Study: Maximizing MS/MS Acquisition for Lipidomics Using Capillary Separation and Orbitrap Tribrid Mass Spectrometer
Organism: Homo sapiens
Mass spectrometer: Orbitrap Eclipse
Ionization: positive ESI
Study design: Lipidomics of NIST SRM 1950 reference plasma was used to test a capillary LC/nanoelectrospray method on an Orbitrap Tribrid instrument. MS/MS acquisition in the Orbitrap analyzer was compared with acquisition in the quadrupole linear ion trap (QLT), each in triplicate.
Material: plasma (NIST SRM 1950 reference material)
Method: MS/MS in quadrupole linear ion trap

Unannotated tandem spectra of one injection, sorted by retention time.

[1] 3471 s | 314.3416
large [above 33% of base peak]: 54.935 81.008 91.088 92.048 149.029 225.060
medium [8-33%]: 98.991 149.945
small [below 8%]: 56.928 73.011 79.027 97.029 100.058 107.019 152.966 226.082

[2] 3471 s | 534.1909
large [above 33% of base peak]: 148.995 166.969 220.880 223.102 225.063 226.042 227.073 239.073 239.975 241.006 299.064
medium [8-33%]: 72.910 73.912 91.085 222.088 224.748 295.206 295.991 296.867 299.923 300.795 301.232 345.021 355.008 355.341 394.113 400.989 457.198

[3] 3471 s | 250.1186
large [above 33% of base peak]: 54.894 58.970 78.996 81.086 149.898 165.939 176.052 194.066 203.984 206.001 222.082 232.218
medium [8-33%]: 56.958 84.067 86.044 95.067 97.092 105.076 118.158 118.988 132.943 136.972 137.944 140.118 161.051 195.178 205.052 231.911

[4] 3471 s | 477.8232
large [above 33% of base peak]: 221.044 223.130 224.984 226.972 227.930 239.078 296.057 297.061 298.104 299.741 302.103 371.158 372.131
medium [8-33%]: 148.969 240.077 241.131 282.062 296.685 297.756 299.101 300.065 301.063 347.916 355.046 358.149 366.020 405.961 410.801

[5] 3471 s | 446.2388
large [above 33% of base peak]: 149.003 360.986
medium [8-33%]: 56.971 71.092 73.008 85.011 91.047 99.036 99.989 166.993 223.102 225.000 342.922 358.925 360.013
small [below 8%]: 75.014 92.950 150.021 151.131 167.902 168.949 240.910 269.288 326.873 327.209 343.296 344.742 360.392

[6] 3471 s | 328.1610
large [above 33% of base peak]: 98.961
medium [8-33%]: 174.872 240.092
small [below 8%]: 57.027 91.055 97.048 128.996 176.922 187.137 221.054 221.962 225.110 239.077 311.216

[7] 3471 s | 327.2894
large [above 33% of base peak]: 98.948 233.006
medium [8-33%]: 95.099 152.992 174.943 229.137 251.020
small [below 8%]: 57.005 58.898 66.885 82.919 85.093 121.120 129.031 131.146 136.817 137.135 152.013 166.955 170.787 171.146 214.912 227.099 228.160 253.137 255.005 291.167 308.954

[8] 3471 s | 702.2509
large [above 33% of base peak]: 224.991 226.971 239.098 296.247
medium [8-33%]: 148.873 150.183 166.986 169.068 221.068 221.941 224.084 226.031 241.206 256.276 288.966 292.141 294.996 296.979 298.069 299.248 301.360 301.681 370.993 506.701 521.749 577.763 608.763 692.920

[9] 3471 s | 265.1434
large [above 33% of base peak]: 54.945 56.940 69.081 81.042 95.000 97.123 107.048 132.967 135.037 148.807 149.116 161.034 163.027 177.181 182.999 187.137 191.024 204.997 209.135 223.011 229.190
medium [8-33%]: 83.051 101.028 126.995 139.078 173.122 180.921 230.256

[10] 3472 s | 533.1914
large [above 33% of base peak]: 167.046 221.130 222.133 225.247 226.041 239.098 239.920
medium [8-33%]: 72.948 91.091 148.979 224.915 280.961 298.932 299.991 369.889 393.120 498.160 499.141
small [below 8%]: 150.151 167.940 228.101 295.312 321.015 338.110 369.133 391.864 516.327 517.035

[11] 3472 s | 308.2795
large [above 33% of base peak]: 58.935
medium [8-33%]: 56.895
small [below 8%]: 81.092 95.034 112.929 117.136 123.063 137.059 231.064 262.952

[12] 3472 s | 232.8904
large [above 33% of base peak]: 56.962 144.879 160.920 163.091 215.136 217.058 219.001
medium [8-33%]: 44.921 54.956 58.928 68.971 71.971 84.977 105.053 119.055 122.938 130.989 146.854 158.950 173.102 175.079 187.104 190.841 191.236 194.890 202.983 205.096 218.167

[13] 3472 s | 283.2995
large [above 33% of base peak]: 88.120 142.063 143.041
medium [8-33%]: 54.953 89.033
small [below 8%]: 55.921

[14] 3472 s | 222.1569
large [above 33% of base peak]: 72.956 74.052 91.017 92.032 204.062
small [below 8%]: 76.031 80.937 85.995 86.953 94.971 95.907 110.057 140.046 150.113 162.025 165.905 180.146 193.126 194.087 205.976 208.034

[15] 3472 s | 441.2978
large [above 33% of base peak]: 99.101 100.088 353.126
medium [8-33%]: 59.060 102.129 133.085 209.066 215.926 221.890 241.942 301.029 308.346 381.899 396.015 423.896
small [below 8%]: 72.030 85.916 155.109 156.949 202.128 219.121 316.201 334.695 335.062 338.080 342.231 401.150 417.658

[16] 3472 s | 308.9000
large [above 33% of base peak]: 58.939 72.937 90.968 100.946 157.007
medium [8-33%]: 96.928 99.097 128.067 129.093 135.057 141.044 149.032 162.937 163.807 164.108 173.891 179.192 190.044 202.185 203.175 205.929 235.018 240.832 247.003 256.735 262.239 279.889 291.329

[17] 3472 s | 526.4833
large [above 33% of base peak]: 100.044
medium [8-33%]: 71.988 86.073 150.112 176.996 226.156 356.001 374.055 430.997 439.090 457.075
small [below 8%]: 88.001 101.984 130.040 210.042 223.860 240.134 262.891 328.839 375.164 389.147 391.010 398.002 418.105 423.975 424.324 482.359 509.571

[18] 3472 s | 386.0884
large [above 33% of base peak]: 219.062 222.039 224.967 225.980 239.991 245.036 262.910
medium [8-33%]: 72.983 74.006 91.021 98.981 144.919 148.990 149.988 160.897 162.962 167.090 216.885 221.049 226.892 228.202 238.898 239.221 296.093 299.753 300.153 340.033
small [below 8%]: 167.916

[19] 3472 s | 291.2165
large [above 33% of base peak]: 56.889 81.040 109.122 121.137 122.984 231.070 273.125
medium [8-33%]: 58.974 67.047 70.971 93.028 97.064 98.985 105.025 106.977 133.025 135.024 149.048 158.962 160.971 169.984 193.039 203.236 215.100 219.182 228.844 245.040 255.992

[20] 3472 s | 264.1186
large [above 33% of base peak]: 204.075 222.127
medium [8-33%]: 56.976 58.926 71.064 106.080 108.955 113.077 145.013 148.954 161.076 162.191 162.869 189.225 191.966 197.022 201.792 206.129 207.110 218.000 240.815 246.231 249.209
small [below 8%]: 58.044 91.021 127.937 168.996 199.033

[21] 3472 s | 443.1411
large [above 33% of base peak]: 203.034
medium [8-33%]: 71.046 139.066 185.088
small [below 8%]: 56.986 121.091 148.921 220.955 239.023 240.033 315.223

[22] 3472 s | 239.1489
large [above 33% of base peak]: 58.952 237.202
medium [8-33%]: 54.956 57.042 68.936 81.075 83.114 93.010 94.952 97.054 98.959 107.035 111.128 113.018 119.021 121.072 135.161 136.959 161.018 162.988 177.035 179.035 200.919 219.080 219.989
small [below 8%]: 66.947 194.892 209.110

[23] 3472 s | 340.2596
large [above 33% of base peak]: 57.046 72.948 83.106 137.041 151.065 154.819 165.126 165.989 181.884 209.089 210.137 212.921 227.220 237.871 277.319 295.326 298.186 322.055
medium [8-33%]: 70.987 80.906 114.981 131.023 153.965 164.066 180.141 202.997 226.188 266.140

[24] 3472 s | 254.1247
large [above 33% of base peak]: 56.921 94.968 121.075 141.974 197.030 208.908 210.026
medium [8-33%]: 54.897 58.978 67.007 69.026 71.048 86.066 96.909 98.940 99.967 104.957 119.086 139.024 139.823 148.977 151.014 151.954 195.180 198.133 211.830 229.795 235.927

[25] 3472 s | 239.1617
large [above 33% of base peak]: 72.989 222.039
medium [8-33%]: 57.010 58.899 74.038 86.024 86.977 90.991 92.025 98.898 116.936 120.124 130.058 142.887 147.816 149.955 158.031 159.188 180.117 181.153 194.182 195.201 212.139 213.973 217.175
small [below 8%]: 82.914 133.081 204.201

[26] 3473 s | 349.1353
large [above 33% of base peak]: 147.092
medium [8-33%]: 57.072 99.039 120.118 149.068 229.165
small [below 8%]: 71.101 95.004 100.041 102.013 117.021 119.145 125.004 132.902 155.075 161.101 181.986 186.975 201.804 203.103 217.206 224.110 254.936 275.057 292.953 311.024 321.204 331.326

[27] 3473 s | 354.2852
large [above 33% of base peak]: 87.015
medium [8-33%]: 58.914 98.944 101.027 103.075
small [below 8%]: 69.016 73.084 74.030 88.003 89.050 100.049 110.143 126.074 136.832 139.056 159.996 185.174 201.992 218.967 227.148 249.137 252.082 267.014 290.300 301.256 312.123 331.118 336.078

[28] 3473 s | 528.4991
large [above 33% of base peak]: 88.908 90.955 129.140 142.001 185.142 189.224 195.052 210.206 243.103 244.902 250.840 277.936 297.198 300.342 304.117 335.734 347.971 375.928 382.703 392.946 433.146 438.983 466.409 468.544 472.373 482.275 508.679 510.313

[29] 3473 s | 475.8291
large [above 33% of base peak]: 149.001 166.961 221.045 225.072 239.055 295.122 299.102 369.105
medium [8-33%]: 72.903 90.989 227.041 280.927 313.017 355.046
small [below 8%]: 169.106 223.099 283.049 285.137 355.352 373.186 387.248

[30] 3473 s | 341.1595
large [above 33% of base peak]: 72.947 91.061 99.076 100.033
medium [8-33%]: 54.956 56.971 74.002 85.098 91.976 142.090 324.099 325.698 326.158
small [below 8%]: 69.027 70.997 83.016 101.044 103.076 108.859 139.171 209.076 219.035 225.883 246.009 270.285 281.946 283.949 300.226

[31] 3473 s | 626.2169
large [above 33% of base peak]: 148.994 221.094 225.108 226.055 227.130 239.123 240.185 241.012 295.120 297.161 299.077 301.121
medium [8-33%]: 73.031 91.004 167.050 222.070 223.144 238.799 296.036 299.861 300.189 312.926 315.136 354.966 368.861 370.147 370.836 371.173

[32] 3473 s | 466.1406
large [above 33% of base peak]: 362.923 433.026
medium [8-33%]: 73.062 92.904 133.935 185.145 205.069 222.875 229.171 259.189 266.977 276.129 279.262 281.261 290.921 360.411 360.843 362.104 375.693 398.224 444.771 453.505
small [below 8%]: 148.913 230.950 300.108 360.001 412.239 419.774

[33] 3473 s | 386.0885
large [above 33% of base peak]: 161.918 172.009 173.973 218.036 220.034 227.022 246.025
medium [8-33%]: 72.977 90.966 149.017 167.057 189.825 219.031 223.043 224.900 225.259 226.088 235.937 239.233 241.135 244.793 245.160 264.082 282.983 296.986 298.153 299.077 301.013

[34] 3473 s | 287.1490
large [above 33% of base peak]: 99.064 161.989 217.980
medium [8-33%]: 69.017 71.029 72.972 81.061 116.921 119.057 124.924 144.058 144.920 159.022 160.996 162.940 164.031 269.132 270.792
small [below 8%]: 62.983 97.054 109.009 121.056 174.994 182.893 216.023 217.050 218.881 219.926

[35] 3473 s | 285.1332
large [above 33% of base peak]: 87.992 98.953 142.020 143.099 144.127 159.949 215.993 268.779
medium [8-33%]: 57.031 84.924 89.006 112.083 131.925 144.929 169.990 171.988 213.032 225.895 233.940 243.947 269.295 270.832
small [below 8%]: 55.915 62.904 82.969 90.040 95.096 211.205

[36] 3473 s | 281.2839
large [above 33% of base peak]: 57.014 73.091 91.020 264.744 267.013
medium [8-33%]: 58.913 70.964 81.064 83.111 84.981 94.941 97.013 109.033 110.991 122.973 137.086 150.009 151.075 195.134 228.917 238.930 244.826 263.234 265.101
small [below 8%]: 120.001 149.007 245.244 253.069

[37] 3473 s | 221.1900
large [above 33% of base peak]: 73.056 91.050
small [below 8%]: 56.954 75.037 92.959 95.055 105.122 137.075 150.950 161.109 165.085 179.121

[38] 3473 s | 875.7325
large [above 33% of base peak]: 449.383
medium [8-33%]: 108.082 536.858 696.867 737.828
small [below 8%]: 87.062 91.103 175.935 212.185 214.079 310.954 377.922 419.945 449.903 519.464 555.704 572.982 582.748 618.600 649.623 670.274 671.483 678.410 719.998 723.378 739.880 794.806 831.678

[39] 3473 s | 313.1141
large [above 33% of base peak]: 54.926 81.068 90.978 92.097 225.072
medium [8-33%]: 99.083 148.938 149.990
small [below 8%]: 56.913 72.951 78.960 99.958 153.161 225.952

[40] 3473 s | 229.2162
large [above 33% of base peak]: 100.064
medium [8-33%]: 69.056 114.014
small [below 8%]: 55.029 73.029 83.030 88.047 97.083 105.010 108.026 115.129 150.892 210.921

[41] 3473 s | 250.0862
large [above 33% of base peak]: 58.920 78.993 88.082 101.118 204.099 205.954 222.094 232.200
medium [8-33%]: 57.017 81.110 87.007 92.926 105.057 109.036 110.080 118.021 136.091 139.068 161.052 161.960 165.955 177.897 192.902 193.210 194.181 195.003 204.877 229.188

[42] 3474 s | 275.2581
large [above 33% of base peak]: 44.909 54.963 56.957 95.017 105.111 109.103 122.960 132.931 148.993 161.146 187.094 191.066 199.181 202.949 257.179
medium [8-33%]: 70.995 89.073 93.051 97.055 98.905 100.921 107.089 137.153 146.979 151.100 165.152 196.933 205.123

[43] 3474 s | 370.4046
large [above 33% of base peak]: 149.073 150.003 166.973 168.037 300.026
medium [8-33%]: 281.817 282.222 298.997 299.368 328.242
small [below 8%]: 56.899 71.053 72.928 85.044 88.934 91.980 99.059 111.104 171.197 225.162 246.864 256.900 266.311 284.122 297.822 298.245 327.924 334.192

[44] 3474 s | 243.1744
large [above 33% of base peak]: 54.919 113.010
medium [8-33%]: 56.997 71.027 81.014 86.090 95.057 98.925 110.031 116.911 135.164 145.010 147.010 154.976 156.154 156.839 159.124 160.832 169.184 173.019 187.092 197.074 199.194 201.141 207.117 214.937 219.884 225.125

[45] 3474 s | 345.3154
large [above 33% of base peak]: 222.062
medium [8-33%]: 204.026 327.327
small [below 8%]: 56.980 70.975 73.007 88.046 91.012 147.079 151.930 154.869 160.919 174.933 186.966 203.094 211.054 215.137 221.215 254.987 266.268 285.149 287.215 288.777 328.196

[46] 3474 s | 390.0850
large [above 33% of base peak]: 98.996 128.902 141.992 187.093 223.010 249.072 355.075 357.229 373.175
medium [8-33%]: 86.025 120.056 150.115 164.932 192.843 200.153 200.987 205.111 212.922 225.079 226.875 239.198 240.858 269.074 302.073 310.112 313.019 344.382 346.843

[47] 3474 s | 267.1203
large [above 33% of base peak]: 56.892 84.920 99.022 109.050 123.087 249.085
medium [8-33%]: 58.901 68.945 81.082 82.995 111.010 121.022 125.012 134.975 149.176 151.009 169.160 177.009 179.099 183.049 188.910 213.086 221.130 225.067 226.010 231.176 239.141 244.011

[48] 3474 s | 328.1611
large [above 33% of base peak]: 91.081 98.943 149.004
medium [8-33%]: 108.974 223.145 241.058
small [below 8%]: 56.915 95.001 119.098 123.160 132.998 136.925 151.155 165.090 169.023 170.173 214.147 221.179 226.993 239.164 240.092 243.930 253.089 266.187 268.198 274.127 284.077 312.007

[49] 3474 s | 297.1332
large [above 33% of base peak]: 54.928 56.964 73.034 87.948 90.891 98.984 226.124 226.919 227.988 282.077 284.021
medium [8-33%]: 56.003 68.970 70.046 74.092 84.941 93.067 112.059 113.919 122.890 134.923 147.168 209.033 209.932 221.120 261.976 280.200 283.720

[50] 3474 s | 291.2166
large [above 33% of base peak]: 101.067
medium [8-33%]: 56.899 81.104 123.034 148.946 275.287
small [below 8%]: 71.020 83.046 104.924 111.114 121.053 160.930 162.987 169.082 181.085 187.013 193.129 197.802 201.175 202.033 205.146 209.087 221.790 222.224 233.141 257.285 261.011 288.034

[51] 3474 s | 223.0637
large [above 33% of base peak]: 92.072 100.096 149.017 149.961
medium [8-33%]: 54.971 59.027 72.952 74.899 76.011 88.957 91.024 94.002 104.951 122.099 132.900 135.914 138.027 139.821 148.002 157.031 164.979 165.898 168.052 178.011 181.066 195.995 200.942 209.893
